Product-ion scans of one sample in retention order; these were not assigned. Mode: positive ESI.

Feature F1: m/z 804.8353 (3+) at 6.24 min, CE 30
mz: 166.160; 184.073; 202.107; 216.123; 285.181; 298.201; 391.744; 485.285; 533.336; 666.431; 674.925; 733.463; 733.797; 804.841; 982.587; 1058.156; 1058.646; 1265.768
rel_int: 7; 100; 15; 45; 10; 9; 7; 10; 9; 8; 9; 8; 14; 44; 8; 9; 11; 7

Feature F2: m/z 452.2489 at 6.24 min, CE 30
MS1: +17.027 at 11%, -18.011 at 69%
mz: 77.996; 91.054; 133.085; 205.824; 239.150
rel_int: 63; 66; 100; 60; 78

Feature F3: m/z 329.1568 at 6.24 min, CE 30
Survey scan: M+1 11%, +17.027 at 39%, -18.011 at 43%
mz: 93.273; 114.533; 120.478; 135.745; 137.059; 329.158
rel_int: 70; 65; 66; 71; 77; 100

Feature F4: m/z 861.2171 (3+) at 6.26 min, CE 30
mz: 184.073; 184.171; 202.108; 216.123; 284.186; 285.182; 298.201; 325.724; 367.259; 375.770; 426.274; 485.284; 658.944; 678.485; 768.473; 790.181; 790.514; 861.225
rel_int: 52; 30; 23; 33; 26; 35; 22; 25; 20; 20; 16; 20; 17; 22; 22; 36; 17; 100

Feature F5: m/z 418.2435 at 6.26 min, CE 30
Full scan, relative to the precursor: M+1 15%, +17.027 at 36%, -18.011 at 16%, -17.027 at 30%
mz: 59.060; 88.112; 113.060; 177.137; 222.004; 286.134; 315.801
rel_int: 53; 100; 52; 47; 43; 47; 46

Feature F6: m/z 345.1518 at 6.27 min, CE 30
mz: 59.060; 123.042; 169.085; 233.851
rel_int: 100; 92; 51; 55

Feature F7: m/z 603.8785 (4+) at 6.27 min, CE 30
mz: 170.158; 202.108; 216.124; 284.684; 285.183; 391.744; 426.776; 485.283; 533.337; 544.683; 550.353; 550.601; 603.878; 699.406; 727.431; 774.993; 775.491; 2087.376
rel_int: 23; 23; 60; 35; 24; 54; 23; 34; 39; 26; 39; 79; 100; 32; 23; 22; 38; 23

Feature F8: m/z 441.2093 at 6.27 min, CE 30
mz: 59.061; 102.091; 219.215
rel_int: 100; 99; 54

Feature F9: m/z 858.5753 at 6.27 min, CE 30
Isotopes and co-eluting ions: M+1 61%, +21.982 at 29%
mz: 123.117; 146.982; 166.159; 184.073; 184.171; 185.077; 202.108; 216.122; 285.182; 325.723; 511.335; 635.333; 677.490; 694.402; 715.968; 801.486; 827.866; 850.540
rel_int: 24; 18; 16; 100; 11; 15; 25; 15; 17; 10; 22; 31; 39; 16; 10; 22; 14; 11

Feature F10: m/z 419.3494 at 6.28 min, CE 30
mz: 52.052; 57.070; 59.060; 71.085; 85.101; 97.064; 123.042; 149.024; 197.079; 359.331; 419.350
rel_int: 8; 15; 25; 27; 14; 8; 9; 23; 10; 10; 100

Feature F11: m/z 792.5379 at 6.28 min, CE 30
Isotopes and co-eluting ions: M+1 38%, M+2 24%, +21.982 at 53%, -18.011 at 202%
mz: 125.941; 184.073; 185.077; 186.078; 617.515; 651.518
rel_int: 5; 100; 13; 5; 12; 8

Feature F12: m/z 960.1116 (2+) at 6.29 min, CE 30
mz: 166.159; 202.108; 285.181; 367.259; 385.268; 650.438; 850.546; 942.123; 942.624; 943.126; 943.630; 1133.714; 1416.909; 1700.088; 1701.068; 1718.106; 1719.084; 1720.089
rel_int: 34; 8; 5; 9; 9; 6; 5; 94; 100; 61; 13; 7; 6; 6; 6; 17; 19; 8

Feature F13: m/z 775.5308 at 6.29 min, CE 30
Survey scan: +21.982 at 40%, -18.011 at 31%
mz: 184.073
rel_int: 100

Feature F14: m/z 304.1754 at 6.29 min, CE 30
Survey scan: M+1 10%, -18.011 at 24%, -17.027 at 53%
mz: 54.473; 56.362; 128.864
rel_int: 100; 96; 92

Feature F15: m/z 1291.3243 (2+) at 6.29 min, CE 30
mz: 184.170; 216.123; 226.757; 285.183; 410.654; 427.391; 664.931; 1184.773; 1292.832; 1641.221
rel_int: 69; 38; 32; 50; 31; 30; 34; 36; 100; 36

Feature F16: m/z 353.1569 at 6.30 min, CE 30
mz: 87.893; 108.015; 247.099; 256.053; 265.143; 353.156
rel_int: 32; 35; 34; 36; 58; 100

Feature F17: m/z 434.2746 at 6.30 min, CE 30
mz: 59.061; 67.038; 88.112; 97.065; 173.222
rel_int: 81; 50; 100; 48; 45

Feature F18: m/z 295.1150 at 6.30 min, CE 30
mz: 129.838; 156.823; 295.116
rel_int: 22; 19; 100

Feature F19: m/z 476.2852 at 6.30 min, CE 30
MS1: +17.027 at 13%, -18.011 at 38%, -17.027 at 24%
mz: 59.060; 88.112; 108.035; 123.080
rel_int: 100; 56; 46; 75

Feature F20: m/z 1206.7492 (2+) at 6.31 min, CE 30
mz: 166.159; 202.108; 216.122; 284.186; 285.181; 298.201; 367.258; 485.284; 499.304; 581.377; 816.511; 999.646; 1099.688; 1100.196; 1206.752; 1208.261; 1265.771; 2116.281
rel_int: 57; 34; 74; 23; 57; 87; 20; 22; 37; 30; 21; 37; 25; 34; 100; 19; 20; 22

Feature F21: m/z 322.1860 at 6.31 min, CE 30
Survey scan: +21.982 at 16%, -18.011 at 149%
mz: 65.466; 69.798; 73.724; 87.458; 131.021; 134.955; 152.619; 256.659
rel_int: 93; 86; 91; 80; 100; 81; 86; 91

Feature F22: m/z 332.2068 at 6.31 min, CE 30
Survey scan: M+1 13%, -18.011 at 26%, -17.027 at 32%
mz: 129.976; 169.086; 197.131; 323.726
rel_int: 56; 100; 52; 52

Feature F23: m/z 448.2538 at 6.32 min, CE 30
mz: 59.060; 88.112; 97.065; 203.073
rel_int: 27; 100; 24; 20

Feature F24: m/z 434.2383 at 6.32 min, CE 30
mz: 59.060; 88.112; 89.942; 99.044; 212.869
rel_int: 71; 100; 55; 56; 51

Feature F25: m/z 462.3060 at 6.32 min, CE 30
mz: 88.112; 195.800; 251.978; 393.875
rel_int: 100; 36; 35; 34

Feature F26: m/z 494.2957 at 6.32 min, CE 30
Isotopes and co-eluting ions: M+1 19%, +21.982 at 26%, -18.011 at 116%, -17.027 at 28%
mz: 59.060; 93.945; 97.064; 294.805
rel_int: 100; 60; 66; 65

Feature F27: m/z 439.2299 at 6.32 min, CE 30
mz: 59.060; 72.026; 73.123; 93.393; 173.585; 439.230
rel_int: 100; 45; 52; 50; 53; 69

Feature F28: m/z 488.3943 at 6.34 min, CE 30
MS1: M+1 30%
mz: 59.060; 69.014; 88.112; 173.905; 258.182
rel_int: 90; 43; 100; 33; 33

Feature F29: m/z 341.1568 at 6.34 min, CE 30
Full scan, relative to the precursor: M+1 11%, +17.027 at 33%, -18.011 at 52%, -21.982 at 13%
mz: 65.208; 79.626; 79.746; 111.442; 123.294; 126.446; 272.502; 341.154
rel_int: 72; 64; 64; 57; 70; 73; 72; 100

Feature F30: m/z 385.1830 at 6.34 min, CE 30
mz: 97.064; 109.064; 221.216
rel_int: 100; 70; 44

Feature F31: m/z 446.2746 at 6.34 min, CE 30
mz: 88.112; 105.602; 138.972; 213.272; 265.594
rel_int: 100; 36; 37; 41; 31

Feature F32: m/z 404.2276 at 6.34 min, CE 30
mz: 63.705; 71.484; 88.112; 95.086; 134.298; 137.326; 137.634; 153.373; 231.465; 268.504
rel_int: 28; 26; 100; 24; 24; 26; 24; 23; 26; 29

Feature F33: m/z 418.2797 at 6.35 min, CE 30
mz: 59.060; 74.096; 88.112; 211.834
rel_int: 73; 55; 100; 45

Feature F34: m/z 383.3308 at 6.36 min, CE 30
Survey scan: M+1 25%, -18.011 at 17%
mz: 57.070; 71.085; 83.086; 85.101; 88.112; 95.086; 109.101; 123.041; 137.057; 159.118; 239.177; 365.320; 383.328
rel_int: 11; 14; 16; 21; 14; 26; 12; 12; 17; 14; 12; 44; 100

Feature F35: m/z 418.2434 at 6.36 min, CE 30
mz: 82.075; 88.112; 97.064; 102.128; 113.059; 123.081
rel_int: 52; 100; 51; 54; 47; 45

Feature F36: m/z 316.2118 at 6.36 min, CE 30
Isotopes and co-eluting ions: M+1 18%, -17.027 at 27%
mz: 63.897; 111.044; 113.060; 166.941; 316.213
rel_int: 76; 85; 90; 74; 100

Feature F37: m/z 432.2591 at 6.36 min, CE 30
mz: 65.488; 88.112; 138.696; 149.835; 159.066
rel_int: 28; 100; 31; 25; 33

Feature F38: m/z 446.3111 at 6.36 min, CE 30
mz: 88.112; 99.002; 102.128; 156.038; 265.728
rel_int: 100; 35; 48; 38; 41

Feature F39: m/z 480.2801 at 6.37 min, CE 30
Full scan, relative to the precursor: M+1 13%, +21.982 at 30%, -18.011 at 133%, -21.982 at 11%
mz: 59.061; 62.444; 88.112; 135.109
rel_int: 72; 64; 100; 61

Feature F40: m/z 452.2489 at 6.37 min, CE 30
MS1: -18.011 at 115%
mz: 89.059; 101.858; 168.838; 173.941
rel_int: 100; 89; 100; 90

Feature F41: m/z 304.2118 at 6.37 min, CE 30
mz: 53.124; 55.193; 69.400; 80.287; 99.376; 126.103
rel_int: 96; 87; 100; 85; 86; 84

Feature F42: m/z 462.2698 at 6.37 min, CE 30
mz: 88.112; 99.044; 102.128; 123.080; 144.038; 144.956; 159.065; 192.947; 227.777; 250.950; 303.798
rel_int: 100; 45; 59; 46; 47; 41; 97; 41; 40; 44; 44

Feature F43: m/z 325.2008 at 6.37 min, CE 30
mz: 93.067; 97.065; 109.102; 189.893; 192.192; 276.857; 307.709
rel_int: 100; 74; 79; 79; 68; 77; 89

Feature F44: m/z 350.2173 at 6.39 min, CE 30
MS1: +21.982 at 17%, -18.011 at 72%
mz: 50.854; 69.732; 70.906; 76.013; 129.244; 144.517; 185.702; 233.343; 244.724
rel_int: 75; 100; 98; 97; 85; 90; 85; 85; 77

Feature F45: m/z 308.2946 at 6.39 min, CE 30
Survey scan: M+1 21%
mz: 101.918; 102.265; 135.510; 205.467; 308.294
rel_int: 18; 17; 19; 17; 100

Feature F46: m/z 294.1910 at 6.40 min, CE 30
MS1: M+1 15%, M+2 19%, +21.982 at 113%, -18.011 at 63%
mz: 70.379; 71.525; 72.974; 114.371; 129.492; 139.526; 153.524; 191.691; 275.746
rel_int: 76; 100; 86; 82; 85; 74; 77; 77; 79

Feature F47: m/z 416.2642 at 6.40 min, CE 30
mz: 55.173; 88.112; 103.572; 191.585; 194.009; 208.418; 214.969; 248.530
rel_int: 26; 100; 26; 27; 25; 26; 25; 28

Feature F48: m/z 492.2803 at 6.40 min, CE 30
mz: 59.061; 76.981; 88.112; 99.044; 102.128; 113.846; 113.876; 146.817
rel_int: 39; 39; 58; 67; 100; 44; 39; 41

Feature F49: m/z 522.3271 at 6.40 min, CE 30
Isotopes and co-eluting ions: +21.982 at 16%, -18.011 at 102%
mz: 57.086; 90.595; 102.128; 111.763; 301.432
rel_int: 89; 92; 100; 90; 100

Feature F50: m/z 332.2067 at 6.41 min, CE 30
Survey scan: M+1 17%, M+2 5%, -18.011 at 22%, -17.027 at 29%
mz: 52.232; 63.013; 76.309; 98.977; 126.570; 201.735; 285.821
rel_int: 84; 84; 84; 100; 91; 99; 85

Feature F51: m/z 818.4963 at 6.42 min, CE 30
mz: 184.073; 185.077; 645.491
rel_int: 100; 4; 5

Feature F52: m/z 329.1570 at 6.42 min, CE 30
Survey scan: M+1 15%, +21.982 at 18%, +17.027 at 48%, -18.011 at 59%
mz: 71.426; 97.191; 197.079; 329.159
rel_int: 55; 65; 85; 100

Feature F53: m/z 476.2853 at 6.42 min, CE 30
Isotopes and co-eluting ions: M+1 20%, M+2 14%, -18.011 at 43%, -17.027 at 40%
mz: 81.562; 123.079; 142.348; 180.576; 239.718; 247.856
rel_int: 72; 100; 79; 89; 66; 86

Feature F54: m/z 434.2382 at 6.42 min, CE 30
mz: 88.112; 428.655
rel_int: 100; 46

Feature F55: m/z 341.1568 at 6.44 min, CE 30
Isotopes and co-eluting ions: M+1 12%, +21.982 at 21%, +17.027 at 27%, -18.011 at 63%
mz: 51.994; 58.948; 202.041; 209.078
rel_int: 58; 56; 60; 100

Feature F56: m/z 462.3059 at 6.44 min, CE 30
mz: 60.005; 88.112; 99.044; 102.128; 125.096
rel_int: 73; 100; 85; 84; 69

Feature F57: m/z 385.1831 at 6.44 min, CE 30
mz: 123.041; 153.089; 221.014
rel_int: 99; 100; 76

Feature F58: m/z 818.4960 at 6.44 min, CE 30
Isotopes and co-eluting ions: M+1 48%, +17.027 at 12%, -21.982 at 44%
mz: 184.073; 185.077; 646.490
rel_int: 100; 10; 5

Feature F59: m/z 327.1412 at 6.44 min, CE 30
mz: 164.001; 214.780; 218.764
rel_int: 100; 93; 97

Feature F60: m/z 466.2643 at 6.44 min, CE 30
mz: 61.936; 99.044; 169.343
rel_int: 84; 99; 100

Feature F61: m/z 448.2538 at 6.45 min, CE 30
mz: 88.112; 99.044; 102.127; 116.921; 141.090; 400.297
rel_int: 100; 45; 29; 31; 31; 35

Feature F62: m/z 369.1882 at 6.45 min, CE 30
mz: 122.924; 135.105; 202.810; 241.771
rel_int: 78; 78; 100; 84

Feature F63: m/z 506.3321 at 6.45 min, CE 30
mz: 88.112; 171.160; 263.234; 292.780; 379.331
rel_int: 100; 33; 34; 31; 39

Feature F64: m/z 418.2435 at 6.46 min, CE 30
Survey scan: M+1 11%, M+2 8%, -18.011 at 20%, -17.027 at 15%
mz: 88.112; 97.058; 190.224; 229.122; 296.784
rel_int: 100; 62; 60; 73; 61

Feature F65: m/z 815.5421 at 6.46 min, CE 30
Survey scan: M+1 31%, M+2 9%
mz: 184.073; 185.077
rel_int: 100; 11

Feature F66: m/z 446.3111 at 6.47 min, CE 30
mz: 88.112; 114.046; 148.821; 180.102; 249.100; 432.456
rel_int: 100; 59; 67; 85; 69; 67

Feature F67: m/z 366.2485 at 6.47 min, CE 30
mz: 58.946; 63.901; 95.086; 109.101; 143.843; 336.659; 360.902
rel_int: 81; 81; 93; 100; 80; 86; 77

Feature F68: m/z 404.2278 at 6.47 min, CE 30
mz: 56.364; 59.428; 110.841; 193.335; 290.477; 387.621
rel_int: 76; 73; 74; 72; 87; 100

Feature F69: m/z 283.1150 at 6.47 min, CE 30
mz: 57.723; 96.291; 97.022; 117.400; 129.475; 206.392; 251.716
rel_int: 83; 85; 100; 77; 88; 80; 89

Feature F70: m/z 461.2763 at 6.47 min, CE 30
mz: 159.066; 288.026; 383.315; 384.319; 428.891
rel_int: 100; 15; 22; 27; 12

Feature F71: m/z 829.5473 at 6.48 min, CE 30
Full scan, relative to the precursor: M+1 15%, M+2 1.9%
mz: 184.073; 185.077; 186.078
rel_int: 100; 29; 17

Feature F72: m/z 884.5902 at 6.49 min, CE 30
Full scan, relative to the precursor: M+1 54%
mz: 184.073
rel_int: 100

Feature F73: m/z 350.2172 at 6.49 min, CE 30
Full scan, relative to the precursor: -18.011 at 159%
mz: 51.761; 59.031; 60.373; 94.401; 140.328; 189.332; 213.572
rel_int: 91; 92; 81; 88; 85; 100; 82

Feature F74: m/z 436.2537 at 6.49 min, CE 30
mz: 51.220; 63.822; 70.732; 102.454; 149.023; 204.574; 235.008; 331.562; 371.004
rel_int: 85; 96; 94; 98; 97; 94; 100; 94; 90

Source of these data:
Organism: Caenorhabditis elegans
MS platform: Thermo Orbitrap ID-X Tribrid
Study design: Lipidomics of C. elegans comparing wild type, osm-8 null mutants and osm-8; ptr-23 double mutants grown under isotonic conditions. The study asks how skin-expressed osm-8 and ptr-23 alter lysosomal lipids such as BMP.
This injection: time: day 1 adult; method: positive mode lipidomics, C18; genotype: wild type; material: whole worms (day 1 adults); medium: NGM plates with OP50, 51 mM NaCl
Study: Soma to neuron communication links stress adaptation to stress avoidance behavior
